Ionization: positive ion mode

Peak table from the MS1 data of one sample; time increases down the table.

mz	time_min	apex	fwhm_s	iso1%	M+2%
198.941	0.03	3.8e3	2	-	-
263.928	0.06	2.3e3	6	-	-
236.999	0.07	4.4e3	3	-	-
257.975	0.08	7.4e3	3	-	-
309.936	0.08	2.0e3	3	-	-
338.952	0.09	2.0e3	14	-	-
219.896	0.09	2.2e3	3	-	-
146.976	0.10	3.3e3	14	-	-
272.936	0.10	5.2e3	5	-	-
317.049	0.11	2.6e3	3	-	-
309.942	0.11	2.2e3	5	-	-
255.942	0.11	9.0e3	1	-	-
231.907	0.11	5.9e3	9	-	-
162.007	0.11	4.3e3	5	-	-
325.921	0.12	2.8e3	2	-	-
229.142	0.13	2.9e3	5	-	-
216.086	0.13	3.2e3	3	-	-
129.978	0.14	4.2e3	2	-	-
146.972	0.14	2.8e3	3	-	-
282.903	0.14	2.5e3	4	-	-
218.974	0.15	5.0e3	5	-	-
257.979	0.18	7.1e3	4	-	-
231.904	0.19	5.2e3	3	-	-
162.005	0.19	4.8e3	5	-	-
219.899	0.19	2.3e3	6	-	-
249.918	0.20	2.7e3	11	-	-
325.916	0.21	3.1e3	10	-	-
255.942	0.21	9.2e3	4	-	-
229.139	0.21	2.8e3	4	-	-
272.933	0.22	5.3e3	8	-	-
282.903	0.22	2.3e3	2	-	-
241.983	0.22	3.6e3	3	-	-
126.989	0.23	4.4e3	15	-	-
255.945	0.23	9.6e3	4	-	-
230.889	0.23	3.5e3	9	-	-
302.927	0.23	2.6e3	8	-	-
274.965	0.24	4.2e3	3	-	-
218.974	0.24	4.6e3	7	-	-
308.957	0.24	2.6e3	8	-	-
317.052	0.24	2.4e3	12	-	-
194.153	0.25	6.0e3	18	-	-
279.092	0.25	7.1e3	11	-	-
162.005	0.25	4.5e3	6	-	-
255.010	0.25	4.1e3	7	-	-
104.008	0.25	2.5e3	15	-	-
220.023	0.26	6.8e3	16	-	-
272.936	0.26	5.2e3	2	-	-
220.166	0.26	4.3e3	5	-	-
145.001	0.27	4.6e3	8	-	-
232.927	0.27	6.6e3	17	-	-
178.995	0.27	2.3e3	16	-	-
219.896	0.27	2.2e3	3	-	-
203.221	0.28	6.4e3	2	-	-
200.995	0.28	2.3e3	13	-	-
282.903	0.29	2.2e3	3	-	-
260.925	0.29	2.2e3	8	-	-
266.878	0.29	2.1e3	2	-	-
215.224	0.29	3.3e3	2	-	-
216.086	0.29	2.7e3	3	-	-
309.935	0.29	2.6e3	11	-	-
263.928	0.29	2.5e3	3	-	-
129.135	0.29	2.3e3	2	-	-
200.993	0.30	3.9e3	2	-	-
256.954	0.30	2.8e3	8	-	-
115.977	0.30	2.7e3	1	-	-
341.104	0.30	2.5e3	2	-	-
151.033	0.31	9.2e3	3	17	-
82.012	0.31	7.7e3	2	-	-
230.889	0.31	7.5e3	2	-	-
198.939	0.31	7.2e3	2	-	-
323.092	0.31	2.8e3	4	31	-
300.075	0.31	2.5e3	2	-	-
73.531	0.31	2.3e3	2	-	-
89.504	0.31	2.2e3	2	-	-
84.079	0.32	6.9e3	1	-	-
185.115	0.32	6.7e3	2	-	-
389.023	0.32	8.0e3	1	-	-
404.997	0.32	7.7e3	1	-	-
169.094	0.32	6.3e3	1	-	-
237.074	0.32	6.1e3	4	-	-
282.907	0.32	5.2e3	2	-	-
350.892	0.32	5.0e3	2	-	-
272.943	0.32	4.7e3	2	-	-
418.880	0.32	4.1e3	1	-	-
486.870	0.32	3.1e3	1	-	-
434.852	0.32	2.9e3	1	-	-
238.068	0.32	2.3e3	2	-	-
223.023	0.33	1.1e4	1	-	-
644.837	0.33	1.0e4	2	-	-
546.992	0.33	8.7e3	1	-	-
359.000	0.33	8.7e3	2	-	-
492.887	0.33	7.6e3	2	-	-
712.826	0.33	7.6e3	1	-	-
562.965	0.33	6.7e3	1	-	-
560.876	0.33	6.2e3	1	-	-
479.852	0.33	5.4e3	1	-	-
472.821	0.33	5.4e3	2	-	-
628.864	0.33	5.2e3	1	-	-
780.817	0.33	5.0e3	1	-	-
531.018	0.33	4.6e3	1	-	-
696.851	0.33	4.0e3	1	-	-
540.808	0.33	3.9e3	2	-	-
540.975	0.33	3.8e3	1	-	-
388.858	0.33	3.7e3	2	-	-
420.969	0.33	3.5e3	1	-	-
764.839	0.33	3.4e3	1	-	-
189.160	0.33	3.0e3	1	-	-
411.864	0.33	2.4e3	1	-	-
180.892	0.33	2.3e3	1	-	-
608.964	0.33	2.3e3	2	-	-
554.855	0.33	2.2e3	2	-	-
216.014	0.33	9.0e3	1	-	-
498.904	0.33	8.9e3	1	-	-
464.865	0.33	7.6e3	1	-	-
90.974	0.33	7.5e3	2	-	-
480.841	0.33	6.8e3	1	-	-
197.099	0.33	6.1e3	1	-	-
355.059	0.33	5.0e3	2	-	-
387.006	0.33	4.1e3	1	-	-
275.885	0.33	3.4e3	1	-	-
178.059	0.33	2.9e3	2	-	-
457.856	0.33	2.0e3	2	-	-
179.088	0.34	3.9e3	2	-	-
169.984	0.35	9.4e3	1	-	-
156.075	0.35	9.3e3	3	-	-
222.028	0.35	7.0e3	2	-	-
148.536	0.35	2.8e3	2	-	-
172.519	0.35	9.4e3	1	-	-
352.059	0.35	5.6e3	1	-	-
304.160	0.35	4.6e3	2	-	-
380.707	0.35	3.6e3	2	-	-
331.095	0.35	3.5e3	1	-	-
180.521	0.35	3.3e3	1	-	-
189.017	0.35	3.3e3	2	-	-
122.537	0.35	3.0e3	1	-	-
294.054	0.35	2.9e3	2	-	-
112.006	0.35	2.6e3	2	-	-
399.087	0.35	2.5e3	2	-	-
276.157	0.35	2.3e3	3	-	-
491.090	0.35	2.2e3	1	-	-
451.066	0.35	2.2e3	2	-	-
363.001	0.35	2.0e3	1	-	-
497.057	0.36	9.1e3	1	-	-
102.052	0.36	8.8e3	2	-	-
435.062	0.36	7.7e3	2	-	-
458.016	0.36	5.7e3	1	-	-
442.007	0.36	5.7e3	1	-	-
332.076	0.36	5.6e3	1	-	-
464.049	0.36	5.1e3	2	-	-
301.012	0.36	4.0e3	2	-	-
432.224	0.36	3.1e3	1	-	-
350.092	0.36	2.6e3	1	-	-
369.069	0.36	2.3e3	2	-	-
346.037	0.36	2.2e3	2	-	-
291.128	0.36	2.1e3	1	-	-
253.007	0.36	9.2e3	2	-	-
513.055	0.36	4.9e3	2	-	-
383.079	0.36	2.6e3	2	-	-
195.003	0.36	2.3e3	3	-	-
517.986	0.36	2.1e3	2	-	-
144.981	0.36	2.0e3	2	-	-
257.148	0.37	7.1e3	2	-	-
283.985	0.37	5.5e3	2	-	-
404.049	0.37	4.6e3	1	-	-
186.005	0.37	4.2e3	2	-	-
140.067	0.37	4.2e3	2	-	-
97.026	0.37	3.6e3	2	-	-
305.964	0.37	3.6e3	3	-	-
479.054	0.37	3.3e3	3	-	-
312.952	0.37	3.2e3	2	-	-
453.052	0.37	2.9e3	3	-	-
480.040	0.37	2.6e3	1	-	-
452.945	0.37	2.4e3	2	-	-
324.052	0.37	2.2e3	2	-	-
314.949	0.37	2.2e3	2	-	-
332.990	0.37	1.0e4	3	-	-
249.155	0.37	8.8e3	1	-	-
354.970	0.37	3.7e3	2	-	-
543.137	0.38	9.7e3	2	-	-
114.064	0.38	8.7e3	3	-	-
281.017	0.38	8.4e3	3	-	-
138.053	0.38	2.4e3	2	-	-
465.050	0.38	1.1e4	2	18	13
136.046	0.38	7.6e3	2	-	-
641.103	0.38	6.2e3	2	17	-
276.116	0.38	5.2e3	2	-	-
579.100	0.38	4.9e3	2	19	-
198.018	0.38	4.7e3	1	-	-
487.027	0.38	4.0e3	2	-	-
154.057	0.38	4.0e3	2	-	-
177.005	0.38	3.2e3	1	-	-
207.985	0.38	3.0e3	4	-	-
563.015	0.38	3.0e3	3	-	-
471.055	0.38	2.8e3	2	-	-
275.933	0.38	2.6e3	2	-	-
279.092	0.39	9.6e3	7	-	-
308.092	0.39	6.5e3	2	14	-
589.130	0.39	2.9e3	2	-	-
228.978	0.39	2.7e3	1	-	-
274.093	0.39	2.2e3	3	-	-
